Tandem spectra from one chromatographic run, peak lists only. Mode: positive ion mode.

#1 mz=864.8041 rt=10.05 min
ions = {88.1134: 59.57, 551.5017: 4.89, 577.5176: 11.94, 605.5499: 4.53, 864.7948: 100.00}

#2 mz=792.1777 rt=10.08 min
ions = {130.1601: 17.09, 493.8646: 16.65, 495.4361: 100.00, 519.4279: 25.60, 519.4481: 76.84, 521.4583: 25.65, 547.4777: 52.56, 575.5162: 71.83, 617.1814: 18.61, 651.5322: 19.12}

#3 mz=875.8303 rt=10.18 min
ions = {263.2349: 3.67, 264.2385: 3.36, 573.4850: 3.20, 574.4908: 13.71, 575.4972: 37.33, 576.5044: 72.09, 577.5089: 100.00, 578.5125: 86.05, 579.5247: 18.88, 580.5260: 14.29, 599.5023: 8.64, 600.5066: 36.31, 601.5092: 78.49, 602.5126: 72.14, 603.5242: 9.90, 604.5279: 9.51, 840.7356: 9.65, 857.7481: 3.27, 858.7514: 80.86, 872.9803: 3.09}

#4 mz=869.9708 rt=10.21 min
ions = {88.1123: 100.00, 89.1171: 19.21, 250.2562: 6.44, 264.2633: 13.23, 287.2365: 6.90, 553.5062: 9.57, 554.5069: 14.37, 570.5471: 19.45, 572.4670: 9.74, 574.4869: 19.51, 595.4989: 9.93, 596.4516: 4.97, 596.4723: 4.97, 596.5051: 9.94, 599.5200: 4.98, 803.6725: 5.77, 851.7554: 11.88, 852.7814: 44.58, 852.8144: 23.77}

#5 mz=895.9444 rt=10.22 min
ions = {88.1132: 36.71, 116.1438: 65.83, 522.4515: 22.85, 549.4738: 12.71, 549.4985: 15.39, 550.4963: 20.36, 551.5029: 100.00, 574.4882: 21.08, 578.5373: 21.15, 579.5389: 20.21, 596.4886: 63.03, 598.4857: 16.62, 600.5026: 17.63, 621.5334: 14.95, 622.5010: 17.95, 622.5577: 33.91, 623.4940: 44.62, 623.5193: 56.74, 624.5052: 18.98, 624.5288: 25.41, 808.5683: 15.91, 830.6599: 27.65, 878.7350: 28.44, 878.7646: 16.25, 878.8088: 42.30, 879.7570: 20.16}

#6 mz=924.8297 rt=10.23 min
ions = {293.2255: 3.19, 311.2366: 5.98, 312.2411: 5.88, 314.2755: 3.26, 339.2887: 4.64, 575.5022: 6.39, 576.5053: 12.53, 577.5168: 45.73, 578.5220: 100.00, 579.5248: 88.47, 599.5023: 18.47, 601.5179: 39.58, 602.5231: 4.22, 603.5295: 7.73, 604.5389: 4.04, 605.5379: 5.35, 623.5006: 7.66, 624.5060: 20.83, 625.5158: 61.45, 626.5206: 3.20, 627.5333: 57.72, 629.5480: 7.99, 649.5164: 6.29, 650.5215: 24.85, 651.5252: 34.19, 889.7609: 7.67, 907.7695: 76.33, 921.8392: 4.43}

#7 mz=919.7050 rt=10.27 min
ions = {88.1135: 100.00, 89.1166: 11.03, 603.5300: 5.23, 604.5373: 7.72, 902.7824: 3.07, 903.7484: 3.14, 916.8973: 3.68, 919.7111: 96.39}

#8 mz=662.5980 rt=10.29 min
ions = {147.1157: 3.17, 161.1295: 3.63, 365.3205: 31.52, 367.3363: 12.26, 369.3511: 100.00}

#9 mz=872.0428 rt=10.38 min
ions = {263.2654: 7.36, 550.5005: 31.92, 575.4920: 32.64, 577.5067: 21.80, 599.5289: 44.41, 600.5107: 100.00, 601.5182: 77.82, 854.7096: 13.25}

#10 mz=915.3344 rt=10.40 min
ions = {609.8657: 6.00, 610.8724: 54.49, 611.8794: 56.59, 612.8853: 37.28, 613.8907: 14.59, 614.8947: 1.85, 915.3315: 100.00}

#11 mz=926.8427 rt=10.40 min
ions = {287.2361: 3.90, 288.2411: 3.31, 313.2600: 3.24, 314.2581: 3.34, 339.2898: 6.45, 340.2927: 3.25, 341.3023: 3.97, 577.5177: 14.89, 578.5215: 42.56, 579.5242: 40.42, 599.5026: 21.28, 601.5189: 56.61, 603.5345: 34.48, 604.5367: 39.24, 605.5418: 42.98, 606.5538: 15.68, 607.5555: 22.99, 624.5061: 12.31, 625.5117: 19.13, 626.5228: 15.13, 627.5333: 100.00, 628.5395: 7.67, 629.5489: 90.04, 631.5681: 3.50, 652.5356: 8.56, 653.5411: 13.38, 891.7761: 7.83, 909.7859: 85.50}

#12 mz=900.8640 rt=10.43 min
ions = {245.2261: 3.03, 261.2208: 5.05, 263.2366: 8.86, 265.2520: 4.98, 289.2521: 4.62, 337.2736: 3.86, 339.2891: 10.41, 341.3050: 3.81, 551.5029: 3.00, 575.5025: 11.16, 577.5166: 37.33, 599.5002: 66.80, 601.5153: 100.00, 603.5305: 92.29, 605.5456: 37.60, 627.5323: 41.31, 865.7639: 17.57, 883.7719: 87.94, 897.9245: 5.75}

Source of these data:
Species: Homo sapiens
Study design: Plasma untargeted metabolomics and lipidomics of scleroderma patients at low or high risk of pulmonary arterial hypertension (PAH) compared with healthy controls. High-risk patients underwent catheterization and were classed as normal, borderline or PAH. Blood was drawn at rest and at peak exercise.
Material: plasma
Treatment: peak exercise
Method: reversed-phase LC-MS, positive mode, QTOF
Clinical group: scleroderma, low risk of PAH
Project: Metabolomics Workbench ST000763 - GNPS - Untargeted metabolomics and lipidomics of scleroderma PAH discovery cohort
